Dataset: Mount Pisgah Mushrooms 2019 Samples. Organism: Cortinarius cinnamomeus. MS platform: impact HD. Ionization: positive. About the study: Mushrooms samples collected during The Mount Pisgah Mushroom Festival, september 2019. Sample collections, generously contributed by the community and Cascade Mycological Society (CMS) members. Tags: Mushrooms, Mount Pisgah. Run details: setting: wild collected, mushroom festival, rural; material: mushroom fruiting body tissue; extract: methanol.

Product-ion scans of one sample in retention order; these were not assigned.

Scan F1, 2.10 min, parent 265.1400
[203.0164: 1, 198.0955: 1, 167.0674: 1, 166.0643: 14, 149.0383: 2, 141.0795: 1, 136.0383: 1, 131.0244: 2, 122.0457: 2, 121.0573: 11, 120.0544: 100, 119.0235: 1, 116.0432: 9, 110.0440: 1, 107.0187: 2, 104.0245: 3, 103.0255: 6, 86.0653: 1, 84.9986: 1, 73.0522: 3, 72.0486: 38, 70.0325: 2, 60.9774: 2]

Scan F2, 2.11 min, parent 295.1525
[295.1518: 2, 213.0357: 2, 189.0352: 4, 163.0150: 1, 162.0333: 1, 161.0851: 3, 137.0539: 7, 136.0510: 100, 130.9780: 1, 129.0767: 2, 121.0391: 3, 120.0531: 4, 120.0257: 3, 119.0224: 23, 110.0434: 1, 91.0249: 18, 86.0671: 4, 70.0340: 2]

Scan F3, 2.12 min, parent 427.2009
[409.1891: 7, 391.1768: 22, 386.2010: 9, 373.1664: 18, 345.1650: 9, 344.1577: 20, 343.1559: 100, 327.1229: 11, 292.1050: 10, 265.1426: 10, 244.0804: 12, 235.0438: 12, 217.1075: 16, 216.1055: 81, 215.1246: 7, 213.1033: 6, 198.0931: 22, 189.0357: 22, 182.0967: 23, 180.0812: 17, 169.0752: 8, 166.0636: 11, 151.0708: 10, 150.0682: 56, 144.0411: 7, 120.0542: 12, 114.0654: 6, 86.0655: 11]

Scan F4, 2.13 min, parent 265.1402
[167.0683: 2, 166.0647: 15, 153.0772: 1, 149.0377: 3, 146.0383: 1, 136.0382: 1, 131.0237: 3, 121.0579: 7, 120.0548: 100, 116.0439: 6, 107.0213: 2, 104.0274: 3, 103.0262: 8, 93.0401: 2, 86.0653: 1, 84.9974: 2, 73.0523: 1, 72.0489: 40, 70.0322: 2]

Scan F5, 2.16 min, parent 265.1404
[166.0650: 19, 149.0366: 1, 146.0382: 1, 131.0246: 2, 121.0577: 6, 120.0546: 100, 116.0446: 8, 107.0207: 1, 103.0266: 8, 86.0673: 2, 73.0523: 2, 72.0488: 45, 70.0327: 3]

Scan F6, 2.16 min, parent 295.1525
[213.0372: 1, 189.0339: 2, 137.0549: 7, 136.0513: 100, 129.0763: 1, 121.0385: 1, 120.0547: 1, 120.0251: 2, 119.0230: 21, 118.0390: 2, 110.0446: 1, 91.0247: 17, 86.0673: 2]

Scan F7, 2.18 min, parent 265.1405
[167.0677: 1, 166.0643: 18, 149.0370: 2, 131.0234: 3, 121.0582: 8, 120.0547: 100, 116.0451: 4, 107.0218: 1, 103.0263: 8, 84.9978: 1, 73.0519: 1, 72.0487: 45, 70.0330: 1]

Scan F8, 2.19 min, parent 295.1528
[189.0349: 3, 137.0547: 6, 136.0513: 100, 121.0384: 1, 120.0553: 1, 120.0255: 1, 119.0232: 20, 118.0380: 2, 107.0223: 1, 92.0289: 1, 91.0250: 16, 86.0669: 2]

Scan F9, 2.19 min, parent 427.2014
[409.1881: 8, 391.1798: 22, 373.1655: 21, 344.1579: 24, 343.1550: 100, 327.1273: 19, 310.1191: 10, 309.1152: 13, 292.1056: 13, 265.1406: 8, 244.0817: 15, 235.0446: 11, 217.1064: 17, 216.1061: 91, 203.0845: 8, 198.0940: 36, 189.0348: 47, 182.0966: 21, 180.0814: 23, 169.0760: 25, 166.0664: 10, 162.0541: 12, 151.0708: 8, 150.0683: 80, 141.0784: 20, 120.0543: 9, 116.0443: 9, 86.0664: 20]

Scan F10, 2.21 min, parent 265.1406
[167.0665: 1, 166.0647: 17, 149.0352: 2, 146.0363: 1, 131.0246: 2, 121.0581: 7, 120.0548: 100, 116.0449: 5, 107.0214: 1, 103.0264: 8, 73.0521: 2, 72.0490: 50, 70.0325: 2]

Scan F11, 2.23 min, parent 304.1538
[205.0803: 10, 189.0537: 9, 188.0515: 100, 182.0629: 2, 170.0388: 9, 159.0701: 24, 158.0639: 3, 157.1117: 6, 156.0523: 3, 147.0396: 4, 146.0369: 47, 144.0574: 13, 143.0942: 7, 142.0430: 3, 132.0566: 11, 130.0399: 7, 129.0778: 5, 127.0587: 3, 120.0537: 4, 118.0390: 6, 110.0426: 7, 102.0264: 3, 86.0664: 23, 86.0308: 3, 84.0502: 8, 84.0140: 3, 72.0490: 17, 70.0326: 4]

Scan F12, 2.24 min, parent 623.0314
[623.0306: 100, 558.0164: 23, 541.0073: 7, 540.0031: 80, 477.9861: 29, 475.9887: 14, 457.9764: 5, 455.9813: 12, 415.9665: 8, 413.9696: 10, 393.9635: 14, 353.9456: 4, 351.9501: 5, 331.9412: 7, 291.9248: 4, 289.9303: 5, 269.9238: 5]

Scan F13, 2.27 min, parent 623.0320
[623.0308: 100, 558.0140: 27, 541.0073: 8, 540.0043: 84, 477.9858: 34, 475.9897: 17, 457.9760: 5, 455.9832: 16, 415.9643: 14, 413.9714: 13, 395.9568: 4, 393.9630: 17, 353.9440: 4, 351.9498: 6, 331.9426: 9, 311.0464: 4]

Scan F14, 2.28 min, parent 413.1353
[411.2108: 4, 282.0890: 4, 281.0858: 29, 279.0743: 11, 261.0615: 4, 229.1020: 3, 215.1204: 5, 213.1043: 7, 201.1046: 6, 197.1096: 4, 185.0734: 3, 173.1079: 3, 171.1288: 3, 171.0929: 4, 169.1128: 4, 163.0206: 8, 162.0195: 67, 143.0954: 3, 137.0393: 7, 136.0374: 100, 129.0767: 4, 120.0389: 5, 116.0436: 4, 110.0437: 3, 102.0261: 3, 86.0667: 11, 72.0489: 3, 70.0339: 3]

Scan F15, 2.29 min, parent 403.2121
[401.1726: 64, 371.2069: 21, 323.1863: 82, 272.1126: 44, 247.1129: 57, 245.1706: 17, 230.1222: 89, 215.1210: 28, 212.1119: 30, 212.0753: 26, 210.0956: 21, 201.1040: 66, 196.1135: 18, 187.0881: 37, 183.0922: 17, 173.0346: 36, 164.0855: 51, 159.0896: 31, 157.1111: 26, 157.0750: 41, 145.0366: 31, 141.0779: 19, 132.0772: 100, 129.0778: 49, 127.0255: 38, 116.0440: 18, 86.0664: 83, 72.0489: 46]

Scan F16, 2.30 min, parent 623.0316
[623.0316: 100, 558.0162: 31, 541.0068: 7, 540.0032: 90, 477.9853: 34, 475.9899: 18, 457.9811: 5, 455.9814: 19, 415.9664: 10, 413.9692: 9, 395.9597: 5, 393.9635: 17, 391.9654: 5, 351.9514: 6, 331.9441: 11, 311.0458: 4, 291.9251: 4, 289.9308: 4, 245.1714: 5, 86.0659: 5]

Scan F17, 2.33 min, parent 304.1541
[206.0827: 3, 205.0792: 10, 189.0549: 11, 188.0515: 100, 171.0458: 3, 170.0383: 7, 160.0712: 3, 159.0692: 23, 157.1129: 3, 147.0407: 3, 146.0369: 40, 144.0573: 15, 143.0935: 11, 142.0421: 4, 136.0520: 2, 132.0756: 3, 132.0573: 6, 130.0398: 4, 129.0762: 7, 127.0626: 3, 120.0550: 4, 118.0387: 4, 110.0439: 4, 86.0668: 15, 86.0304: 3, 84.0511: 4, 72.0486: 13, 70.0323: 4]

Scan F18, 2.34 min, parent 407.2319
[389.2207: 7, 372.2114: 6, 371.2086: 24, 353.1970: 20, 325.1995: 5, 324.1886: 16, 323.1860: 82, 279.0732: 8, 277.1777: 7, 276.1300: 4, 258.1192: 9, 245.1710: 9, 231.1252: 11, 230.1223: 100, 213.1145: 5, 212.1102: 37, 210.0944: 14, 200.1096: 4, 196.1142: 23, 194.0989: 13, 168.0807: 8, 165.0883: 5, 164.0858: 38, 132.0772: 4, 128.0824: 6, 120.0557: 6, 96.0158: 5, 86.0665: 16]

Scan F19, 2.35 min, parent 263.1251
[245.0290: 2, 185.0837: 1, 121.0583: 7, 120.0549: 100, 116.0444: 23, 104.0300: 2, 103.0265: 10, 93.0420: 2, 91.0257: 1, 86.0660: 1, 84.0515: 1, 70.0330: 6]

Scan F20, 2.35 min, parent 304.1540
[288.1506: 2, 245.1705: 2, 205.0799: 10, 189.0544: 10, 188.0512: 100, 186.0923: 2, 170.0378: 6, 160.0729: 3, 159.0690: 21, 157.0819: 3, 146.0367: 37, 144.0569: 14, 143.0939: 13, 142.0406: 3, 132.0761: 3, 132.0566: 11, 130.0388: 5, 129.0783: 4, 128.0487: 2, 127.0620: 2, 120.0550: 5, 118.0392: 4, 110.0449: 5, 86.0665: 15, 86.0296: 2, 84.0518: 3, 72.0491: 19, 70.0341: 3]

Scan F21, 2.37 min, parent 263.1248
[245.0290: 2, 185.0791: 1, 129.0762: 1, 121.0593: 6, 120.0549: 100, 117.0475: 1, 116.0441: 25, 110.0458: 1, 104.0297: 1, 103.0267: 10, 93.0408: 3, 86.0673: 2, 84.0501: 2, 72.0490: 1, 70.0333: 5]

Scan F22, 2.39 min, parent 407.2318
[389.2205: 8, 372.2126: 5, 371.2092: 26, 354.2014: 6, 353.1970: 21, 325.1988: 5, 324.1893: 19, 323.1856: 98, 279.0727: 11, 277.1782: 6, 276.1307: 4, 258.1195: 10, 248.1350: 4, 245.1709: 9, 240.1069: 4, 231.1259: 14, 230.1223: 100, 213.1140: 5, 212.1102: 35, 210.0947: 19, 196.1144: 20, 194.0984: 15, 168.0811: 6, 165.0882: 7, 164.0855: 50, 128.0819: 8, 96.0155: 6, 86.0667: 15]

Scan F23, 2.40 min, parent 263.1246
[245.0296: 3, 203.0129: 2, 201.1093: 1, 121.0580: 6, 120.0551: 100, 117.0495: 2, 116.0439: 25, 110.0440: 2, 103.0267: 14, 93.0419: 2, 91.0241: 1, 86.0666: 1, 84.0518: 2, 72.0487: 1, 70.0335: 8]

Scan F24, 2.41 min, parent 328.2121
[313.0229: 17, 311.0390: 6, 245.1713: 4, 230.1415: 5, 229.1378: 54, 216.1245: 7, 215.1214: 100, 202.0004: 4, 197.1094: 10, 185.1430: 18, 183.1301: 23, 169.1111: 26, 166.0654: 8, 137.0536: 12, 136.0515: 87, 129.0769: 18, 120.0552: 17, 119.0243: 28, 116.0443: 22, 115.0594: 5, 112.0555: 4, 110.0451: 17, 98.0320: 8, 91.0247: 14, 86.0666: 61, 84.0513: 12, 72.0494: 13, 70.0335: 52]

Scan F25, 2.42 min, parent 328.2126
[313.0236: 17, 311.0414: 5, 231.1542: 6, 230.1382: 7, 229.1380: 39, 216.1249: 6, 215.1215: 100, 211.1258: 6, 185.1442: 18, 183.1290: 17, 169.1127: 29, 166.0649: 4, 166.0401: 4, 156.0562: 6, 137.0556: 7, 136.0514: 69, 132.0762: 5, 129.0774: 14, 120.0541: 18, 119.0231: 15, 116.0441: 16, 110.0446: 13, 107.0232: 4, 91.0254: 15, 86.0668: 49, 84.0505: 11, 72.0486: 15, 70.0330: 51]

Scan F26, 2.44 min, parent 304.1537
[205.0786: 12, 189.0549: 9, 188.0511: 100, 185.1131: 2, 170.0394: 7, 160.0721: 2, 160.0542: 2, 159.0701: 19, 157.0796: 2, 147.0395: 3, 146.0367: 38, 145.0625: 1, 144.0570: 14, 143.0506: 1, 142.0421: 4, 132.0751: 2, 132.0558: 10, 130.0400: 3, 129.0768: 4, 127.0604: 2, 120.0555: 2, 118.0607: 2, 118.0393: 5, 110.0451: 3, 86.0667: 13, 84.0508: 3, 72.0488: 11, 70.0323: 2]

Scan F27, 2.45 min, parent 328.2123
[313.0209: 10, 311.0419: 4, 231.1532: 5, 229.1378: 39, 216.1240: 8, 215.1210: 100, 211.1272: 4, 197.1107: 3, 187.1257: 3, 185.1442: 5, 183.1296: 19, 169.1120: 23, 156.0556: 4, 146.0375: 4, 137.0554: 9, 136.0519: 54, 129.0768: 9, 120.0548: 12, 119.0229: 12, 118.0614: 3, 116.0440: 4, 115.0590: 3, 110.0447: 10, 91.0250: 8, 86.0667: 29, 84.0500: 4, 72.0497: 8, 70.0332: 39]

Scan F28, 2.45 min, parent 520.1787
[520.1787: 12, 389.1347: 24, 388.1320: 100, 371.1202: 9, 370.1205: 30, 352.1082: 7, 302.0627: 11, 301.0584: 58, 259.0458: 19, 243.1179: 5, 238.0923: 7, 227.0870: 5, 218.0354: 7, 217.0326: 50, 215.1216: 5, 201.1057: 9, 196.0776: 10, 193.0309: 6, 187.0887: 5, 180.0466: 15, 179.0498: 10, 151.0157: 14, 138.0319: 7, 136.0508: 7, 129.0783: 8, 120.0548: 5, 86.0664: 13, 70.0331: 10]

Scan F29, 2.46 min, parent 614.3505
[614.3596: 30, 611.2880: 25, 413.1957: 70, 345.1669: 32, 327.1576: 34, 298.1284: 99, 297.0265: 29, 243.1187: 26, 229.1375: 36, 227.0858: 100, 226.1026: 35, 215.1209: 45, 201.1039: 33, 199.0899: 34, 197.1101: 37, 187.0880: 71, 185.1446: 32, 183.1282: 35, 171.0931: 35, 169.1126: 33, 169.0764: 46, 143.0950: 27, 141.0782: 28, 136.0511: 31, 129.0774: 50, 116.0436: 30, 86.0669: 61, 70.0333: 33]

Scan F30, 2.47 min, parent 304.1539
[205.0789: 9, 190.0571: 1, 189.0542: 9, 188.0511: 100, 170.0393: 5, 160.0734: 2, 159.0697: 17, 147.0395: 3, 146.0368: 36, 144.0573: 11, 142.0423: 2, 132.0557: 8, 130.0404: 4, 127.0611: 2, 118.0388: 4, 110.0438: 2, 99.0633: 1, 86.0666: 3, 72.0488: 10]

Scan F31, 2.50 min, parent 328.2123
[326.0903: 5, 313.0214: 14, 311.0418: 5, 231.1529: 3, 230.1423: 7, 229.1381: 63, 216.1240: 8, 215.1219: 58, 197.1086: 4, 185.1450: 18, 185.0794: 3, 183.1302: 7, 183.0920: 4, 169.1128: 30, 166.0670: 3, 154.1364: 6, 141.0795: 3, 137.0542: 9, 136.0515: 100, 132.0767: 4, 129.0775: 10, 120.0552: 18, 119.0236: 18, 110.0444: 7, 91.0251: 15, 86.0667: 48, 72.0493: 12, 70.0332: 40]

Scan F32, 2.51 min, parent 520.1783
[520.1770: 9, 502.1673: 7, 389.1357: 28, 388.1319: 99, 371.1213: 9, 370.1202: 45, 353.0989: 7, 352.1086: 11, 302.0620: 19, 301.0587: 100, 259.0466: 26, 245.1715: 8, 220.0797: 12, 218.0351: 13, 217.0327: 73, 215.1202: 7, 201.1052: 7, 196.0785: 7, 185.1436: 7, 180.0452: 14, 179.0502: 9, 173.1099: 9, 151.0163: 17, 136.0519: 10, 129.0775: 11, 120.0553: 9, 86.0668: 18, 70.0334: 10]

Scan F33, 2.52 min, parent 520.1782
[520.1769: 8, 502.1690: 7, 389.1345: 19, 388.1307: 78, 371.1243: 9, 370.1202: 36, 353.0942: 7, 352.1086: 16, 302.0622: 20, 301.0586: 100, 260.0490: 5, 259.0452: 27, 245.1710: 7, 218.0348: 12, 217.0323: 81, 215.1211: 7, 201.1059: 8, 193.0304: 8, 180.0466: 12, 179.0495: 9, 173.1074: 6, 151.0163: 19, 138.0321: 5, 136.0519: 10, 129.0768: 6, 120.0546: 9, 86.0670: 18, 70.0333: 9]

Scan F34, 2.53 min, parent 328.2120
[313.0208: 4, 311.0430: 2, 231.1547: 2, 229.1382: 15, 215.1218: 11, 197.1088: 3, 185.1450: 5, 183.1283: 1, 169.1118: 15, 166.0644: 4, 147.0208: 2, 146.0374: 3, 137.0548: 10, 136.0516: 100, 132.0767: 2, 129.0781: 2, 120.0553: 12, 120.0268: 2, 119.0230: 20, 118.0385: 2, 110.0450: 2, 107.0219: 2, 91.0252: 17, 86.0666: 17, 84.0506: 1, 84.0158: 2, 72.0491: 5, 70.0330: 12]

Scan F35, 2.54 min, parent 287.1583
[287.1573: 55, 267.1184: 20, 228.1066: 38, 227.1217: 36, 221.1116: 14, 182.0983: 44, 181.1139: 63, 175.0973: 19, 174.0669: 100, 158.0722: 20, 156.0550: 13, 153.1166: 48, 149.0485: 10, 137.0342: 12, 130.0722: 16, 129.0778: 20, 128.0572: 41, 120.0544: 11, 116.0437: 34, 115.0596: 10, 112.0592: 20, 110.0432: 19, 97.0003: 10, 86.0673: 21, 86.0309: 22, 84.0510: 15, 72.0493: 11, 70.0332: 22]

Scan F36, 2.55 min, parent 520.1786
[520.1780: 6, 502.1687: 5, 389.1348: 15, 388.1315: 60, 371.1227: 10, 370.1200: 28, 353.0994: 5, 352.1088: 13, 302.0623: 19, 301.0586: 100, 283.0476: 4, 264.0716: 3, 260.0495: 4, 259.0456: 28, 218.0358: 11, 217.0325: 76, 201.1055: 5, 196.0791: 4, 185.1461: 4, 180.0462: 9, 179.0505: 6, 151.0165: 11, 138.0321: 4, 136.0516: 5, 129.0771: 4, 120.0552: 4, 86.0666: 8, 70.0332: 8]

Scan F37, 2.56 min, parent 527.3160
[452.2819: 11, 424.2845: 11, 371.2201: 15, 354.2125: 7, 353.2083: 31, 326.2165: 10, 325.2131: 38, 296.1842: 7, 255.1379: 9, 254.1350: 51, 229.1381: 5, 226.1385: 29, 215.1223: 5, 213.1059: 6, 211.1260: 8, 199.1246: 6, 198.1108: 5, 197.1100: 45, 183.1280: 5, 175.0885: 6, 171.1269: 6, 170.1164: 10, 169.1129: 100, 155.0596: 32, 129.0769: 6, 127.0614: 10, 86.0672: 7, 70.0332: 17]

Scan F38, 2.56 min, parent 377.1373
[377.1374: 37, 359.1261: 5, 323.1840: 3, 244.0750: 12, 243.0722: 100, 216.0592: 7, 201.0688: 2, 200.1097: 8, 200.0634: 7, 198.0470: 6, 187.0880: 3, 186.1026: 4, 182.0987: 2, 173.0717: 2, 172.0662: 16, 166.0644: 4, 164.0856: 3, 159.0702: 4, 146.0940: 2, 143.0936: 3, 141.0782: 3, 136.0519: 2, 129.0780: 5, 127.0622: 2, 120.0554: 7, 110.0448: 4, 86.0663: 6, 70.0326: 2]

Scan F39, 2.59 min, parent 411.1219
[324.1899: 5, 311.1302: 4, 281.0802: 3, 280.0766: 15, 279.0729: 100, 262.0667: 5, 261.0609: 21, 249.0603: 4, 243.0495: 8, 219.0480: 14, 215.1217: 3, 215.0517: 4, 199.1245: 3, 197.1103: 6, 192.0535: 4, 191.0515: 26, 171.1286: 3, 169.1125: 8, 164.0852: 3, 151.0159: 3, 136.0501: 3, 129.0778: 4, 127.0081: 2, 120.0552: 8, 116.0443: 5, 110.0438: 4, 86.0667: 5, 70.0332: 4]

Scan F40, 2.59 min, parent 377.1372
[377.1370: 35, 359.1258: 5, 323.1860: 1, 245.0775: 3, 244.0748: 12, 243.0723: 100, 217.0610: 1, 216.0594: 8, 200.1084: 2, 200.0626: 5, 198.0475: 5, 173.0707: 2, 172.0659: 15, 166.0640: 1, 164.0859: 1, 159.0690: 2, 141.0777: 1, 129.0775: 2, 120.0546: 3, 110.0439: 1, 99.0157: 1, 86.0669: 2, 72.0483: 1]

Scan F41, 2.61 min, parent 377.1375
[377.1372: 33, 359.1250: 5, 323.1865: 4, 244.0748: 16, 243.0719: 100, 236.1346: 5, 216.0599: 9, 215.1226: 3, 200.1088: 6, 200.0629: 7, 198.0483: 6, 197.1122: 3, 187.0876: 3, 186.1033: 6, 173.0703: 3, 172.0663: 20, 169.0755: 4, 166.0637: 4, 164.0856: 4, 159.0699: 4, 141.0789: 5, 129.0774: 7, 127.0622: 4, 120.0550: 11, 110.0439: 4, 102.0277: 2, 86.0664: 11, 72.0491: 3]

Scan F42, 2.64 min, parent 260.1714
[260.1711: 14, 245.0320: 3, 228.1655: 2, 216.0565: 1, 211.1351: 1, 203.0122: 3, 202.0944: 2, 201.0936: 11, 184.0484: 1, 159.0706: 1, 144.0790: 9, 131.0247: 1, 130.0263: 2, 129.0804: 1, 129.0527: 1, 121.0422: 1, 120.0554: 4, 117.0636: 1, 112.0611: 1, 103.0272: 1, 95.0573: 1, 91.0234: 1, 86.0670: 2, 86.0023: 3, 84.9988: 100, 84.0517: 4, 84.0157: 1, 70.0337: 3]

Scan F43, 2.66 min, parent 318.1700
[302.0626: 3, 301.0583: 10, 283.0484: 6, 259.0453: 5, 244.0169: 3, 243.0137: 28, 217.0336: 4, 205.0792: 11, 194.9947: 2, 189.0548: 9, 188.0513: 100, 187.0197: 4, 174.0664: 2, 170.0386: 4, 159.0699: 8, 157.1113: 3, 151.0167: 4, 147.0405: 4, 146.0370: 30, 144.0575: 7, 141.0788: 2, 132.0573: 4, 130.0389: 2, 129.0776: 4, 120.0543: 3, 118.0393: 3, 110.0443: 2, 86.0668: 31]

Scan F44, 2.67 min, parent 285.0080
[253.1501: 2, 229.0344: 7, 203.0531: 3, 201.0348: 2, 184.0551: 2, 175.0973: 2, 159.0684: 2, 157.9843: 2, 156.9922: 4, 156.0541: 2, 155.9893: 82, 151.0167: 4, 137.9958: 2, 129.9922: 10, 129.0785: 4, 121.0587: 2, 121.0375: 2, 120.0551: 5, 110.0347: 8, 109.0206: 6, 108.0174: 100, 93.0240: 5, 92.0206: 78, 86.0661: 3, 84.0518: 3, 80.0192: 3, 70.0331: 2, 65.0055: 6]

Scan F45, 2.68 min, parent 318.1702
[298.0315: 2, 259.0454: 3, 243.0133: 2, 205.0798: 11, 194.9960: 2, 191.0509: 3, 189.0544: 10, 188.0513: 100, 170.0391: 4, 167.0132: 3, 159.0699: 11, 157.1111: 8, 151.0159: 7, 147.0402: 3, 146.0372: 35, 144.0579: 9, 141.0791: 2, 132.0562: 5, 130.0417: 3, 129.0766: 3, 120.0544: 2, 118.0399: 4, 110.0430: 2, 87.0693: 2, 86.0668: 43, 84.0508: 2, 70.0329: 2, 69.0374: 4]

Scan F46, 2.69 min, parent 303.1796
[243.0893: 1, 237.1093: 2, 217.0333: 3, 191.0513: 1, 189.0364: 5, 187.0942: 2, 186.0930: 20, 158.0948: 1, 156.0784: 1, 145.0825: 6, 144.0785: 100, 144.0423: 1, 143.0938: 5, 142.0989: 7, 142.0611: 1, 133.0773: 1, 132.0775: 1, 130.0253: 2, 129.0777: 2, 120.0550: 3, 118.0248: 5, 110.0436: 2, 87.0713: 1, 86.0662: 7, 85.0544: 1, 84.0512: 22, 70.0330: 1, 69.0371: 2]

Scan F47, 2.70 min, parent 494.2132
[492.2775: 2, 419.1769: 3, 365.1641: 2, 348.1373: 3, 329.0561: 2, 313.0483: 4, 312.0470: 26, 311.0437: 100, 280.1219: 2, 279.1217: 7, 246.1099: 2, 245.1048: 7, 227.0915: 3, 201.1054: 2, 197.1089: 2, 185.1450: 2, 169.1023: 7, 162.0004: 25, 151.0896: 6, 143.9880: 6, 136.0515: 2, 133.0762: 4, 129.0776: 2, 120.0553: 6, 115.9901: 3, 110.0442: 2, 86.0665: 5, 70.0339: 2]

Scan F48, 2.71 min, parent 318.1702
[298.0323: 2, 260.0511: 2, 259.0451: 9, 205.0792: 10, 191.0502: 7, 189.0547: 10, 188.0511: 100, 170.0394: 3, 159.0696: 9, 157.1116: 7, 151.0165: 6, 147.0403: 3, 146.0371: 33, 144.0571: 8, 142.0415: 2, 141.0786: 2, 132.0561: 4, 130.0403: 4, 129.0777: 2, 127.0137: 2, 120.0561: 3, 118.0389: 4, 110.9798: 2, 100.0479: 2, 87.0691: 2, 86.0668: 43, 70.0335: 2, 69.0382: 2]

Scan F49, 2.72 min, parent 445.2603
[358.1750: 31, 275.1466: 24, 230.1215: 16, 229.1381: 28, 229.1009: 31, 215.1214: 32, 214.1021: 15, 201.1053: 88, 199.1614: 31, 187.0881: 47, 185.1459: 18, 185.1080: 15, 185.0756: 19, 183.0930: 15, 171.1289: 32, 171.0922: 46, 162.0545: 69, 157.1120: 22, 145.0377: 15, 144.0421: 24, 143.0946: 53, 141.0785: 17, 130.0242: 16, 120.0556: 16, 116.0441: 27, 86.0667: 100, 72.0492: 32, 70.0335: 20]

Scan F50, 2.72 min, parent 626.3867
[626.3862: 9, 624.0341: 24, 623.0311: 100, 541.0082: 9, 512.2682: 9, 452.2793: 13, 428.2452: 15, 424.2864: 11, 371.2212: 11, 353.2089: 22, 325.2127: 23, 312.0461: 28, 311.0435: 83, 279.1573: 10, 272.1476: 11, 258.1290: 13, 254.1356: 42, 226.1390: 20, 215.1227: 20, 211.1265: 12, 201.1059: 8, 197.1105: 19, 183.1293: 14, 171.1279: 9, 169.1125: 28, 155.0599: 39, 129.0789: 11, 86.0668: 16]

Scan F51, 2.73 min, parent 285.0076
[215.0135: 2, 188.1095: 3, 185.0798: 2, 184.0533: 3, 175.0979: 3, 157.9844: 4, 157.0751: 2, 156.9911: 4, 155.9893: 88, 145.0796: 2, 136.0507: 2, 131.9882: 3, 129.9919: 11, 129.0778: 4, 121.0601: 2, 120.0538: 3, 120.0319: 2, 110.0338: 5, 109.0212: 6, 108.0172: 100, 95.0570: 3, 93.0234: 5, 92.0204: 62, 86.0679: 2, 84.0506: 2, 80.0191: 2, 70.0335: 2, 65.0066: 6]
